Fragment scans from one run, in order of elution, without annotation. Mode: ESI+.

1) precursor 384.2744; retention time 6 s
strong (>30%): 255.1149 384.2788
medium (5-30%): 227.1283
weak (<5%): 73.0252 157.9027 165.0894 175.9183 217.9654

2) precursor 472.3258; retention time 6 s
strong (>30%): 472.3271
medium (5-30%): 315.1817 427.3051
weak (<5%): 233.1916

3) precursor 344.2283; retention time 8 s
strong (>30%): 98.9863 174.9913 250.9989 327.0100 327.0826
medium (5-30%): 152.0615 153.0674 327.1918 327.2102
weak (<5%): 215.0289 344.2239

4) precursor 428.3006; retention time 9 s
strong (>30%): 428.2976
medium (5-30%): 88.1164 100.1106 102.1288 165.0912 201.9859 271.1512 299.1378
weak (<5%): 299.1510 367.9906

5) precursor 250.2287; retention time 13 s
strong (>30%): 166.0550 166.1282 208.1711

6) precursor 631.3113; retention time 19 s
strong (>30%): 155.0626 173.0728 217.0963 389.1604 433.1878 605.2538 613.7637 622.7701
medium (5-30%): 111.0394 208.0938 261.1187 316.1382 345.1350 393.1956 424.1833 477.2094 494.7362 532.2198 539.2537 549.7493 558.7495 561.2309

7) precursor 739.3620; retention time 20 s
strong (>30%): 739.3628
medium (5-30%): 155.0713 173.0809 217.1070 261.1377 345.1563 389.1826 433.2078 477.2351 561.2626 605.2831 649.3087 693.3311 730.8483
weak (<5%): 111.0465 327.1417 434.2103 527.7548 712.8132 713.3246 721.2629 722.3255

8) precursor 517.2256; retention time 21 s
strong (>30%): 269.0006 271.0026 517.2226
medium (5-30%): 104.9914 128.9531 186.9956 188.9982 270.0031 292.9607 374.9691 433.0069 435.0092 456.9654
weak (<5%): 106.9957 135.0023 188.0032 189.0511 226.9899 299.0121 352.9714 353.0021 434.0083

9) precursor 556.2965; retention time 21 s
strong (>30%): 186.9943 268.9986 433.0029 514.9995
medium (5-30%): 104.9941 217.1056 261.1366 351.0005 433.2055 433.2260 477.2278 521.2533 539.2570 539.2828 539.4167 556.3029
weak (<5%): 155.0709 173.0825 217.1181 323.1671 371.2319 433.0430

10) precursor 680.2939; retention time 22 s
strong (>30%): 516.0067 680.2921
medium (5-30%): 186.9943 268.9986 270.0066 352.0161 433.0120 434.0068 515.0153
weak (<5%): 187.9949 269.0100 434.0234

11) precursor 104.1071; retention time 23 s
strong (>30%): 104.1040
medium (5-30%): 58.0649 60.0808
weak (<5%): 56.0504 59.0749

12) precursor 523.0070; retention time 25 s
strong (>30%): 523.0040
medium (5-30%): 203.0927 409.1630 451.9568 451.9865 455.1958
weak (<5%): 132.0561 410.1629 413.0550

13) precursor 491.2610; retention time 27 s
strong (>30%): 409.1659 491.2573
medium (5-30%): 59.0625 296.8718
weak (<5%): 368.9093

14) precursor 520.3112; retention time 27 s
strong (>30%): 520.3097
medium (5-30%): 88.1125 467.1911
weak (<5%): 449.1769

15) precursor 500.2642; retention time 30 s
strong (>30%): 387.1822 483.3503 500.2715
medium (5-30%): 88.1127 114.0940 117.0903 267.1199 379.9472 440.0349 440.1087
weak (<5%): 100.1108 105.0684 114.0637 121.0634 173.9694 319.8574 335.8596 379.9390

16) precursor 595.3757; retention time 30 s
strong (>30%): 209.2003
medium (5-30%): 409.1588 595.3723
weak (<5%): 127.1210 414.9534 535.1616 578.1223 578.1410

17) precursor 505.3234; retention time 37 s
strong (>30%): 505.3301
medium (5-30%): 88.1104
weak (<5%): 280.9628

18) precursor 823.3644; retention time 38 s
strong (>30%): 409.1646 437.1942
medium (5-30%): 823.3550

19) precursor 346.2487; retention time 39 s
strong (>30%): 98.9853 329.0054
medium (5-30%): 174.9918 176.9892 251.0003 253.0004
weak (<5%): 80.9742 118.0643 225.9506 264.1734 285.8814 286.0401 329.0827

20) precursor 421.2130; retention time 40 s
strong (>30%): 257.0051 338.9698
medium (5-30%): 59.0658 256.9677 421.2095

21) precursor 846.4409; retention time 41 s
strong (>30%): 415.2119 432.2387 846.4391
medium (5-30%): 119.0860 281.1390
weak (<5%): 135.0814 397.2129 766.5230

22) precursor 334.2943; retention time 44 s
strong (>30%): 334.2980
medium (5-30%): 242.2461
weak (<5%): 88.1131

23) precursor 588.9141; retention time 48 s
strong (>30%): 528.8524
medium (5-30%): 174.8598 210.9238 228.8953 266.8651 356.8712 358.8645 454.8646
weak (<5%): 154.8939 172.8648 212.9208 528.8173 528.9147

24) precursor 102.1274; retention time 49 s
strong (>30%): 60.0473 102.1296
medium (5-30%): 60.0838
weak (<5%): 57.0701 58.0657 74.1000

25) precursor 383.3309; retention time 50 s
strong (>30%): 172.9835 322.9892 339.0091
medium (5-30%): 112.9213 130.9327 218.9484 219.0173 323.0092 366.2336

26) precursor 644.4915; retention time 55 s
strong (>30%): 644.4833
medium (5-30%): 133.0808 230.2409 459.2793
weak (<5%): 89.0584 230.2523 327.2067

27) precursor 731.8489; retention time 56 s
strong (>30%): 714.8268 731.8548
medium (5-30%): 172.9776 394.9070
weak (<5%): 282.9386 282.9691 284.9304 284.9551 392.9260 394.9331 396.8962 396.9188

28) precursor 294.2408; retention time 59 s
strong (>30%): 113.9515 131.9647 161.0950 173.9984 174.0138 234.0531
medium (5-30%): 197.1261 203.1129

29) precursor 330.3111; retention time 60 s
strong (>30%): 91.0547 149.0235 205.0852 272.2579 313.1461
medium (5-30%): 239.0701 254.2421
weak (<5%): 98.9867 174.9896

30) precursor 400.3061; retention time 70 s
strong (>30%): 271.1525 339.9688 383.2775 400.3017
medium (5-30%): 73.0309 88.1132 121.0646 165.0869 327.2037
weak (<5%): 147.0816 219.9191 233.1900 256.9691 257.9814 355.1930 355.2116

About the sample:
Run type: standard
Method: QTOF positive mode
Material: lipid standards
Project: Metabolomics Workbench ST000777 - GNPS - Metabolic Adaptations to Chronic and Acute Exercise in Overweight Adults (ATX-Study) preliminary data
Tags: Metabolomics Workbench, ST000777, MS analysis
Repository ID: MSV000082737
